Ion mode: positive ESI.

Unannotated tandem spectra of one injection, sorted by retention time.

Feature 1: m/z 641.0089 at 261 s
602.0375; 100
640.9999; 86
248.7999; 66
89.0592; 56
603.0379; 53
289.9490; 45
516.4072; 45
235.0801; 42
359.7753; 42
133.0752; 41
437.2220; 41
315.1538; 40
451.1510; 40
521.0176; 40
561.3923; 40
207.0693; 38
294.9554; 38
279.0532; 37
394.7675; 37
414.1039; 37
562.0519; 37
551.5756; 36
301.3409; 34
318.1689; 34
623.2911; 34
155.0791; 33
499.1799; 33
607.5659; 33

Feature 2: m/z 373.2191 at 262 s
297.9856; 100
349.0041; 91
221.1571; 87
247.9316; 85
327.1867; 81
339.2538; 66
369.8949; 62
313.9510; 60
351.1090; 60
311.9516; 53
332.1646; 53
288.7169; 49
315.1527; 49
273.9176; 47
340.0020; 47
227.9813; 45
241.0406; 45
243.9257; 45
290.9669; 45
306.1365; 45
185.1136; 43
205.0641; 43
348.0062; 43
246.9821; 42
302.9931; 42
248.9163; 40
316.0747; 40

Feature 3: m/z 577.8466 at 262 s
89.0593; 100
257.0671; 66
124.0816; 62
575.3242; 59
249.1068; 57
483.1864; 57
562.3713; 57
574.8376; 57
491.0826; 52
497.5838; 52
189.0909; 50
498.2935; 50
205.0821; 48
295.0871; 48
359.1085; 48
547.5053; 48
575.7940; 48
260.0931; 46
349.1934; 46
185.9677; 43
234.0848; 43
237.1457; 43
215.0037; 41
221.1050; 41
226.8784; 41
532.1820; 41
547.0416; 41
576.2766; 41

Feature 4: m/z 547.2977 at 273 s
547.2936; 100
215.1306; 16
277.0966; 15
545.3497; 15
189.1154; 15
133.0838; 13
89.0592; 12
544.7879; 12
371.2075; 11
534.1938; 11
156.0704; 11
123.0793; 11
545.2712; 10
143.1141; 9
173.0076; 9
528.7118; 9
383.1652; 9
315.1322; 9
319.1377; 9
147.1162; 8
268.9367; 8
544.2823; 8
119.0052; 8
518.2931; 8
207.0555; 8
290.1436; 8
358.3786; 7
449.0498; 7

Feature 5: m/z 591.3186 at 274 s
591.3214; 100
588.3256; 19
245.1352; 13
215.1277; 12
571.3380; 10
125.0927; 10
589.2838; 10
459.2638; 9
480.0840; 9
494.2492; 9
535.3075; 9
233.0197; 9
365.2372; 9
581.8490; 9
135.0900; 8
350.9581; 8
476.0283; 8
163.0322; 8
163.1115; 8
487.1293; 8
562.7962; 8
572.3737; 8
141.0805; 8
262.1597; 8
351.1165; 8
419.2404; 8
539.2928; 8
221.0615; 7

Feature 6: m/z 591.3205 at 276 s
591.3128; 100
589.3466; 24
281.1750; 15
215.1162; 14
571.3215; 13
133.0828; 13
459.1880; 12
584.3389; 12
159.0796; 12
339.1043; 12
463.0716; 12
237.1133; 11
393.1977; 11
409.2273; 11
467.1924; 11
589.3978; 11
558.8784; 10
222.1336; 10
257.0204; 10
451.0959; 10
589.3115; 10
321.2437; 10
382.2305; 10
589.7866; 10
121.0714; 9
263.0836; 9
281.0438; 9
398.1596; 9

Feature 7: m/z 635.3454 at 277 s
635.3394; 100
215.1331; 30
632.8384; 21
632.3432; 18
617.3607; 16
303.1797; 14
633.3463; 11
185.1252; 10
89.0587; 9
191.0705; 9
584.3217; 9
596.1975; 9
614.8116; 9
377.9315; 8
519.3021; 8
215.0603; 8
527.1481; 8
534.1158; 8
613.9445; 8
345.1551; 8
559.4006; 8
559.6395; 8
117.0887; 7
342.1253; 7
438.4631; 7
568.8828; 7
99.0812; 7
207.0493; 7

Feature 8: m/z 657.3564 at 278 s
657.3566; 100
654.8464; 30
215.1301; 23
655.3929; 11
620.3613; 11
515.2527; 11
573.8558; 10
216.1324; 10
648.4174; 10
321.0878; 9
569.6152; 9
648.1734; 9
447.8877; 9
622.0183; 8
375.1628; 8
562.3328; 8
596.8197; 8
637.3202; 8
89.0572; 7
393.2095; 7
654.3430; 7
319.2337; 7
399.2090; 7
539.1036; 7
552.3098; 7
555.2402; 7
311.2206; 7
527.0226; 7

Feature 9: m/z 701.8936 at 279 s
644.0139; 100
699.4019; 28
215.1285; 18
700.3792; 16
644.9919; 11
698.8956; 11
304.2044; 10
171.1506; 8
477.6702; 8
532.0879; 8
268.9653; 8
614.9756; 8
698.5237; 8
673.6328; 8
445.7629; 8
506.8623; 8
654.9438; 8
268.9335; 7
348.2174; 7
481.1388; 7
698.3487; 7
287.1503; 7
306.1576; 7
351.0143; 7
388.0931; 7
472.2354; 7
644.1719; 7
148.9993; 7

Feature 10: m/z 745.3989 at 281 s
745.4061; 100
743.4174; 55
742.9393; 34
644.0125; 24
622.0270; 14
215.1289; 14
743.3312; 13
741.7844; 12
347.2069; 11
743.8441; 10
741.3997; 10
351.2221; 10
177.1134; 9
340.1500; 9
579.3276; 9
698.9398; 9
742.4049; 9
125.0322; 9
358.7325; 9
654.7172; 9
133.0877; 9
414.7757; 9
416.1388; 9
705.9855; 9
741.3301; 9
742.6293; 9
241.1793; 9
662.6765; 9

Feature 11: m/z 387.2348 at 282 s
387.2404; 100
97.0626; 6
380.2134; 6
155.1103; 6
277.1512; 6
109.1019; 5
190.9649; 5
207.0520; 5
293.1327; 5
140.9867; 4
243.1629; 4
311.0799; 4
339.4189; 4
211.1676; 4
244.1223; 4
385.2575; 4
377.7371; 4
167.1028; 4
335.1017; 3
352.1888; 3
385.1330; 3
385.2888; 3

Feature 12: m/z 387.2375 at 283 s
387.2365; 100
336.7934; 7
298.0363; 7
360.0080; 6
240.0710; 6
341.2169; 6
351.8753; 6
332.2236; 6
368.2016; 5
377.0415; 5
385.1992; 5
289.1377; 5
357.9954; 5
209.1028; 5
385.2331; 5
139.0732; 5
349.2390; 5
376.2257; 5
163.0302; 5
318.9542; 5
322.9304; 5
86.0056; 4
165.0088; 4
170.8588; 4
346.0755; 4
150.0082; 4
362.0358; 4
353.0231; 4

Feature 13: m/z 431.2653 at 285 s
431.2620; 100
133.0660; 27
429.2391; 12
297.1350; 11
397.0289; 11
135.0794; 9
363.1784; 8
282.1224; 7
429.3054; 7
129.0717; 7
356.1249; 7
384.8934; 7
406.0262; 7
252.1964; 7
296.9112; 7
423.7017; 6
113.0956; 6
369.1901; 6
387.1902; 6
413.2058; 6
428.7501; 6
152.0404; 6
277.0413; 6
336.0310; 6
151.0736; 5
223.1328; 5
308.2239; 5
331.1534; 5

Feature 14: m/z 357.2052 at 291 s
357.2066; 100
355.2820; 14
293.1738; 14
289.1528; 10
340.2427; 10
327.9529; 9
319.1926; 9
217.1608; 8
338.0538; 8
167.1089; 8
307.1123; 8
338.1540; 7
339.2582; 7
355.3167; 7
219.0962; 7
355.2394; 7
107.0837; 6
181.1202; 6
330.2878; 6
97.0689; 6
218.0950; 6
296.9994; 6
297.1520; 6
93.0703; 6
105.0347; 6
285.0040; 6
213.0215; 5
217.1144; 5

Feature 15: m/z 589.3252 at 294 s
401.2156; 100
383.2085; 48
415.2311; 40
553.3064; 31
571.3082; 28
397.2181; 25
554.3025; 21
227.1300; 20
189.1127; 17
245.1410; 17
133.0882; 16
157.0858; 13
213.1151; 13
321.2427; 13
126.1087; 13
228.1303; 12
365.2238; 12
273.0443; 10
587.3179; 10
451.6740; 10
178.1199; 9
430.1549; 8
464.2643; 8
489.6882; 8
524.2197; 8
584.0323; 8
520.3232; 8
551.2472; 8

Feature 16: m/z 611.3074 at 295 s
611.3046; 100
215.1306; 20
423.2068; 14
191.0821; 10
485.1678; 10
389.0892; 10
488.1195; 10
248.1783; 9
335.1899; 9
403.4390; 9
447.0971; 9
512.3040; 9
216.1277; 8
437.2664; 8
561.6199; 8
567.6499; 8
199.0961; 7
298.0360; 7
328.9751; 7
413.9797; 7
586.7960; 7
593.3671; 7
89.0620; 7
265.0952; 7
434.9421; 7
437.2226; 7
558.0065; 7
145.1079; 7

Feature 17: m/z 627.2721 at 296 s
624.0327; 100
625.0400; 29
623.0351; 11
263.0823; 9
277.1047; 9
439.1647; 9
395.9662; 9
331.9548; 8
624.3016; 8
622.0219; 7
625.2811; 7
341.0461; 7
169.1269; 7
353.9722; 7
394.9746; 7
279.0446; 6
224.9840; 6
623.3397; 6
625.3792; 6
526.9559; 6
123.0446; 5
210.9213; 5
217.0722; 5
232.9891; 5
247.9099; 5
496.8204; 5
604.0492; 5
214.9833; 5

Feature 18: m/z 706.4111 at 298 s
644.0096; 100
706.4175; 22
703.4117; 18
645.0196; 16
300.2411; 13
272.1634; 12
607.3441; 12
657.6221; 12
298.0142; 12
573.4307; 12
199.1604; 11
239.1790; 11
643.9281; 11
703.3655; 10
206.1273; 10
349.1824; 10
668.2326; 10
353.1812; 10
453.6740; 10
181.0529; 9
203.1111; 9
318.9709; 9
406.8634; 9
421.0102; 9
469.2032; 9
688.4347; 9
704.8783; 9
386.2516; 9

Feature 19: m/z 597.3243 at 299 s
597.3281; 100
595.3416; 36
227.1286; 10
316.9705; 9
353.1997; 9
243.0058; 9
181.0395; 8
569.3621; 8
461.1016; 8
295.1702; 8
199.1494; 8
215.1231; 8
522.2522; 8
373.2141; 7
415.2375; 7
189.9693; 7
288.1025; 7
163.0758; 7
380.0956; 6
401.2216; 6
369.6866; 6
404.1941; 6
594.8292; 6
157.1219; 6
409.1899; 6
550.4133; 6
432.0641; 6
440.7321; 6

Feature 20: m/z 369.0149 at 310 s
229.9243; 100
367.2067; 75
138.0273; 68
297.9883; 64
338.3376; 64
350.2512; 62
347.7354; 58
152.0780; 55
247.9298; 55
285.9811; 55
331.0894; 53
241.1986; 47
318.8929; 47
321.9365; 47
338.1907; 47
348.7412; 47
243.9381; 43
271.9238; 43
159.1130; 41
183.9610; 41
266.9732; 41
349.0027; 41
171.9534; 40
226.0789; 40
162.0207; 38
228.1078; 38
367.1770; 38
367.2794; 38

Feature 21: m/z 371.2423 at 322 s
371.2462; 100
189.1170; 44
349.0074; 44
358.0078; 29
338.0054; 27
348.0027; 26
76.9760; 22
338.7262; 20
342.7269; 20
350.0775; 19
328.7305; 19
338.7571; 19
163.0644; 18
218.9250; 18
253.0749; 18
350.8849; 17
353.1635; 17
221.1504; 17
291.7065; 17
247.9332; 16
369.3068; 16
340.0034; 16
335.1645; 15
351.0098; 15
132.0860; 14
337.1303; 14
193.9393; 14
217.0188; 14

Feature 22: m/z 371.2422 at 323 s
371.2472; 100
358.0102; 49
349.0063; 44
348.0073; 39
338.9989; 32
227.1381; 28
297.9896; 26
369.3098; 24
129.1269; 22
265.9586; 19
357.4409; 18
369.1696; 18
120.9761; 17
261.9720; 17
125.0915; 17
127.1071; 17
247.9313; 17
262.8865; 17
207.0082; 16
313.9427; 16
327.8986; 16
339.7592; 16
140.9978; 16
189.1128; 16
98.0733; 15
175.0780; 15
187.0814; 15
369.2121; 15

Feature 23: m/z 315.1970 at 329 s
315.1984; 100
187.1127; 78
255.2361; 10
227.1465; 9
199.1150; 9
255.1784; 9
98.0652; 8
280.2350; 8
256.0954; 8
202.0411; 8
171.1049; 7
217.0948; 6
248.1181; 6
269.2472; 6
311.0970; 6
258.1325; 6
213.1317; 6
188.1153; 5
263.0771; 5
118.9931; 5
225.0300; 5
279.2395; 5
297.2295; 5
277.2126; 5
281.2139; 5
196.1142; 5
251.1742; 5
268.2613; 5

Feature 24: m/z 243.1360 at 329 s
243.1381; 100
231.1507; 14
145.1074; 9
149.0417; 9
201.0488; 8
209.1148; 8
185.0837; 7
204.0795; 7
228.9683; 5
210.9008; 5

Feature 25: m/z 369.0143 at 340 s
367.2847; 100
345.2176; 75
265.9525; 71
350.0169; 66
360.0098; 66
319.6908; 64
341.7342; 64
308.9930; 55
348.6640; 52
332.9672; 48
237.0266; 45
347.3628; 45
328.2051; 43
228.1294; 41
297.2499; 41
327.2097; 39
336.1496; 39
358.2290; 39
359.0177; 39
137.1318; 36
267.9510; 36
273.1487; 36
293.1557; 36
301.1078; 36
316.8820; 36
129.9439; 34
213.1588; 34
317.1932; 34

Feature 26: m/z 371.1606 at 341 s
371.1627; 100
358.0121; 47
247.9324; 27
322.1788; 22
313.9432; 20
351.1871; 19
339.7430; 18
331.2142; 17
350.0084; 16
337.7340; 15
298.9944; 15
269.0522; 14
229.9577; 14
342.1373; 14
360.0186; 14
181.0960; 13
330.1616; 13
333.0378; 13
328.2074; 13
339.0070; 13
113.0540; 12
339.9980; 12
216.9303; 12
300.0474; 12
335.1561; 12
353.1201; 12
85.1010; 11
313.1729; 11

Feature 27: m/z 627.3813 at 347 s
624.0352; 100
627.3888; 29
625.3294; 21
625.0420; 20
478.0068; 18
89.0589; 16
624.3716; 15
622.0195; 13
307.2704; 12
275.1176; 10
250.9160; 10
200.1379; 10
603.1185; 10
293.9286; 9
411.1953; 9
483.2965; 9
472.9409; 9
277.0918; 8
542.0204; 8
225.9358; 8
272.9952; 8
384.2287; 8
479.2420; 8
255.1667; 8
499.9978; 8
206.9192; 7
623.0770; 7
81.0688; 7

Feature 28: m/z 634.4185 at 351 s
454.3550; 100
154.0895; 53
472.3679; 22
142.0919; 16
631.2954; 16
252.0900; 15
473.3743; 14
204.8985; 14
616.4142; 14
632.3596; 14
634.4140; 14
476.2281; 12
564.7236; 12
177.1143; 12
376.6878; 11
452.3422; 11
631.4019; 11
265.1781; 11
95.0866; 11
213.1675; 10
616.0374; 10
632.4683; 10
366.1044; 9
572.0953; 9
604.2650; 9
268.1004; 9
631.3458; 9
631.8180; 9

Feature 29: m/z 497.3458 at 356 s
497.3467; 100
494.2871; 17
376.0089; 14
494.7816; 13
165.0919; 13
335.8620; 12
455.2995; 11
229.1012; 10
296.1492; 10
321.2456; 10
495.3314; 10
101.0680; 9
235.1095; 9
456.0678; 9
215.0975; 9
228.0848; 9
492.3206; 9
99.9887; 8
154.1250; 8
478.3098; 8
495.8038; 8
263.9655; 8
444.2347; 7
453.3194; 7
160.1246; 7
336.0207; 7
341.2436; 7
371.2131; 7

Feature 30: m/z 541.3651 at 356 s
541.3730; 100
538.3250; 19
406.7545; 10
538.2074; 9
539.3205; 9
287.1536; 9
209.0200; 8
330.9777; 8
482.3344; 8
491.3317; 8
394.2122; 7
527.2394; 7
538.8306; 7
341.1735; 7
239.0124; 7
143.1104; 6
134.0944; 6
281.1193; 6
251.2385; 6
459.7758; 6
475.1860; 6
503.0295; 6
245.0703; 6
299.1559; 6
407.2566; 6
410.2070; 6
415.1837; 6
79.0545; 5

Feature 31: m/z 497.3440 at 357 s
497.3445; 100
184.0700; 11
433.2002; 9
256.0096; 7
379.2151; 6
307.2625; 6
495.3113; 6
446.2809; 6
461.0812; 6
482.1743; 6
311.1528; 5
351.7135; 5
277.0040; 5
308.0220; 5
476.1985; 5
279.2325; 5
454.9789; 5
207.0572; 4
104.1054; 4
409.3883; 4
489.3549; 4
189.1152; 4
203.0208; 4
477.3136; 4
494.3103; 4
323.2608; 4
346.0219; 4
495.7816; 4

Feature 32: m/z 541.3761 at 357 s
538.8337; 100
539.3107; 87
538.3352; 78
486.0295; 68
187.1102; 44
530.7495; 44
251.0887; 39
523.3224; 39
133.0851; 38
506.3777; 38
279.2178; 36
437.1715; 36
342.2157; 35
520.4331; 35
537.0229; 35
357.2344; 34
382.2799; 34
273.1416; 32
345.2093; 32
524.7319; 32
539.3867; 32
397.2129; 31
294.2461; 30
317.1656; 30
136.9197; 29
213.1487; 29
261.1929; 29
367.2373; 29

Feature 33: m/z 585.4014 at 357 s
585.3970; 100
582.3470; 12
582.8455; 10
583.3560; 10
331.9684; 9
303.1645; 8
133.0948; 7
234.9305; 7
327.1097; 7
361.1892; 7
433.0055; 7
541.2697; 7
484.8746; 7
583.2620; 7
235.1544; 7
298.9606; 7
307.1014; 6
323.2587; 6
253.0638; 6
263.0789; 6
293.1771; 6
497.2049; 6
247.2066; 6
277.1738; 6
377.1452; 6
421.2771; 6
449.2205; 6
453.1638; 6

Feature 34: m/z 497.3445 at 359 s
497.3436; 100
184.0754; 25
494.3070; 24
495.2489; 14
177.1165; 9
495.3131; 9
335.1697; 9
185.0816; 8
229.1072; 8
395.1591; 7
233.2332; 7
483.2485; 7
395.3503; 7
343.0776; 6
351.2724; 6
382.7569; 6
417.3395; 6
419.3189; 6
317.2089; 6
399.2999; 6
494.8052; 6
173.0836; 6
210.8766; 6
269.2112; 6
402.7745; 6
405.4955; 6
289.0392; 5
385.1844; 5

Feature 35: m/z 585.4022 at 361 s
585.4014; 100
583.3475; 24
582.3552; 23
89.0604; 15
402.6946; 14
211.0564; 12
581.9948; 12
453.2745; 11
238.8876; 11
583.8281; 10
583.3975; 10
583.2463; 9
101.0633; 9
127.0720; 9
276.1349; 9
299.0738; 9
444.2350; 9
582.8815; 8
275.1967; 8
416.3005; 8
451.2386; 8
187.1285; 7
242.2259; 7
554.5161; 7
561.3882; 7
335.2182; 7
184.1233; 7
215.1308; 7

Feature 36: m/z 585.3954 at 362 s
585.3990; 100
583.3872; 18
263.1548; 14
583.0145; 13
139.0720; 13
559.8454; 11
83.0939; 11
549.3732; 11
583.2993; 11
582.3907; 11
214.1321; 10
367.2640; 10
332.9538; 10
95.0829; 8
184.9363; 8
407.3498; 8
325.2649; 8
338.1683; 8
75.0446; 8
379.9552; 8
420.8691; 8
553.0135; 8
555.8336; 8
582.8489; 8
183.1819; 8
255.1090; 8
377.2507; 8
424.3623; 8

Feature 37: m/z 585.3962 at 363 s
585.3970; 100
582.3481; 14
558.0116; 12
209.1545; 11
399.2945; 11
119.0545; 9
579.0087; 9
89.0574; 8
339.2252; 8
444.1461; 8
465.1173; 8
412.3668; 7
583.8488; 7
537.3380; 7
583.8270; 7
187.1015; 7
543.9225; 7
545.1942; 7
550.3144; 7
583.3755; 7
206.0148; 6
227.1291; 6
342.1917; 6
374.1695; 6
488.3562; 6
493.0272; 6
533.5278; 6
566.5188; 6

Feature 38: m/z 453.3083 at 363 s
453.3148; 100
451.3042; 12
179.0966; 10
424.2734; 10
445.2906; 7
450.7944; 7
367.1865; 6
404.9853; 6
428.0646; 6
115.0730; 5
433.9901; 5
174.1756; 5
402.3390; 5
89.0600; 5
242.9617; 5
358.8514; 5
433.1854; 5
349.2648; 5
420.3225; 5
431.0711; 4
451.2700; 4

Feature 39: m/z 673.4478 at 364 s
673.4459; 100
171.1452; 15
333.7240; 15
671.3876; 15
513.3696; 13
453.2087; 13
560.3148; 13
581.1130; 13
630.9609; 13
547.2020; 12
622.6048; 12
670.3929; 12
324.1603; 11
559.6704; 11
671.4987; 11
263.0829; 11
665.4190; 11
671.6260; 11
277.0945; 10
635.6832; 10
243.1063; 10
442.9707; 9
453.3267; 9
466.2250; 9
590.8314; 9
131.0812; 9
147.0820; 9
375.1862; 9

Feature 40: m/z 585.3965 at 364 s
585.3967; 100
583.2197; 14
89.0591; 13
583.3706; 11
307.2609; 10
582.8992; 10
225.0877; 10
433.1905; 9
319.0368; 9
149.0178; 7
288.9336; 7
554.2042; 7
434.1796; 6
128.9533; 6
167.0348; 6
522.2472; 6
564.7698; 6
127.0356; 6
287.1538; 6
434.8875; 6
561.2599; 6
582.3557; 6
373.9809; 5
395.8945; 5
436.5333; 5
477.8394; 5
531.3844; 5
583.1683; 5

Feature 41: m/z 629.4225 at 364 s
629.4243; 100
626.4177; 15
627.3759; 11
185.1142; 7
626.1161; 6
141.0696; 6
516.6282; 6
194.8946; 6
276.2929; 6
509.1031; 6
626.3758; 6
214.1089; 5
414.9899; 5
448.3604; 5
591.2954; 4
376.6714; 4
377.7814; 4
451.7698; 4
264.1670; 4
355.2696; 4
350.8982; 4
365.1577; 4
458.2454; 4
517.0455; 4
626.0125; 4
210.1127; 4
344.0387; 4
241.1075; 4

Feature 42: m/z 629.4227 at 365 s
629.4222; 100
627.4178; 14
626.3858; 14
627.3791; 9
373.9629; 9
250.2281; 8
387.2262; 8
626.8879; 8
108.0915; 7
177.1121; 7
259.2078; 7
626.0350; 7
622.0218; 6
307.2527; 6
314.1915; 6
330.9946; 6
626.4263; 6
207.1426; 6
447.3549; 6
588.6567; 6
321.0954; 5
155.0825; 5
271.2285; 5
595.2838; 5
597.8710; 5
137.1321; 5
191.0113; 5
316.8649; 5

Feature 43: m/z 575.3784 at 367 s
575.3792; 100
532.5039; 12
572.3383; 11
170.0213; 10
305.1789; 10
217.0385; 9
346.2843; 9
439.2472; 9
499.1340; 9
317.1357; 8
573.3322; 8
345.2476; 8
386.1875; 8
455.2265; 8
509.0294; 8
403.2575; 8
441.2656; 8
351.1261; 8
463.0456; 8
207.1476; 7
232.1885; 7
299.2651; 7
529.1708; 7
539.3185; 7
281.9791; 7
573.3715; 7
86.0980; 7
104.1040; 7

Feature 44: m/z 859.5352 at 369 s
859.5446; 100
857.5124; 14
691.9279; 11
855.5741; 10
147.1117; 10
813.4867; 9
856.1490; 9
857.6324; 9
814.7038; 9
857.0318; 9
698.1109; 8
471.1270; 8
484.2056; 8
635.8558; 8
852.0439; 8
390.0721; 8
469.2087; 8
485.2255; 8
856.5266; 8
329.1343; 8
826.9728; 8
856.7177; 8
275.1662; 7
281.0508; 7
325.2670; 7
527.3140; 7
755.9567; 7
855.4813; 7

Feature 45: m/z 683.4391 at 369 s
683.4361; 100
97.0909; 9
304.1432; 9
680.4285; 8
403.1925; 8
431.3187; 8
405.0005; 7
159.1151; 7
223.0234; 7
681.4191; 7
184.0724; 7
320.1630; 7
395.0730; 7
221.1271; 7
649.3342; 7
352.0870; 6
466.7208; 6
171.0632; 6
263.2382; 6
558.2087; 6
127.0721; 6
671.8511; 6
133.0855; 6
475.2620; 6
199.1553; 5
435.2252; 5
517.7559; 5
581.9583; 5

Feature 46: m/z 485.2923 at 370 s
485.2930; 100
483.3631; 15
475.2604; 12
432.2314; 11
483.4138; 11
144.0765; 11
99.0459; 11
322.2320; 10
395.2183; 10
226.9777; 10
102.0661; 9
121.0990; 9
254.1415; 9
333.2143; 9
398.2216; 9
483.2906; 9
295.1629; 9
227.1213; 8
417.2078; 8
95.0845; 8
227.1750; 8
482.2831; 8
386.1920; 8
199.1242; 7
132.0742; 7
296.2468; 7
459.2567; 7
109.1000; 7

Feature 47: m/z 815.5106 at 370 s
815.5098; 100
729.3989; 8
455.2679; 6
811.4586; 6
197.1130; 5
467.2821; 5
503.5877; 5
546.2029; 5
337.2412; 5
283.9315; 5
321.0327; 5
730.4307; 5
813.4435; 4
159.0736; 4
371.1441; 4
378.2655; 4
743.9152; 4
406.2211; 4
403.0282; 4
409.2143; 4
487.2990; 4
593.2525; 4
813.1325; 4
232.1267; 4
365.1559; 4
383.1811; 4
812.4890; 4
813.5514; 4

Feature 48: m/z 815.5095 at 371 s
815.5105; 100
729.4013; 4
811.5825; 4
813.6147; 3
711.9552; 3
315.1747; 3
547.3181; 3
776.7277; 3
803.1702; 2
812.5441; 2
178.1178; 2
445.2857; 2
485.2483; 2
523.2695; 2
593.7686; 2
706.9204; 2
425.2850; 2
605.4116; 2
629.1215; 2
279.1255; 2
296.9251; 2
459.0321; 2
483.2977; 2
737.1362; 2
222.1578; 2
536.6304; 2
652.3941; 2
701.4669; 2

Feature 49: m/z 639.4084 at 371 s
639.4077; 100
553.3024; 6
89.0568; 6
637.3868; 5
151.1151; 5
328.1833; 4
177.1247; 4
543.3140; 4
562.5777; 4
635.4461; 4
189.1037; 4
399.1618; 4
145.8342; 4
184.0754; 4
254.1384; 4
287.1378; 4
331.9566; 4
393.1585; 4
103.0385; 3
249.9433; 3
297.1183; 3
367.2489; 3
133.0875; 3
214.0334; 3
156.9829; 3
385.2541; 3
205.1365; 3
209.1572; 3

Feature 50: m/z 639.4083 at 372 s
639.4066; 100
637.3826; 4
259.1206; 4
553.3078; 4
184.0737; 4
287.1465; 3
215.0894; 3
553.2745; 3
322.0281; 3
375.1964; 2
121.1045; 2
215.1247; 2
619.3541; 2
571.3519; 2
207.1789; 2
107.0703; 2
243.1177; 2
187.1430; 2
99.0424; 2
195.1561; 2
275.1201; 2
575.6995; 2
429.2271; 2
177.1242; 2
637.8827; 2
127.1127; 2
287.0207; 2
386.1864; 2

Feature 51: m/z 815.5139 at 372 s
815.5137; 100
729.4172; 4
435.2259; 3
243.1241; 3
812.5367; 3
623.8794; 2
813.5105; 2
171.0612; 2
768.4650; 2
691.3856; 2
323.1817; 2
331.1753; 2
463.2589; 2
632.9888; 2
637.3538; 2
743.4348; 2
353.2101; 2
728.9781; 2
731.3411; 2
813.3895; 2
355.0935; 2
638.8585; 2
755.5220; 2
792.0044; 2
306.1252; 1
377.1457; 1
397.0864; 1
419.2374; 1
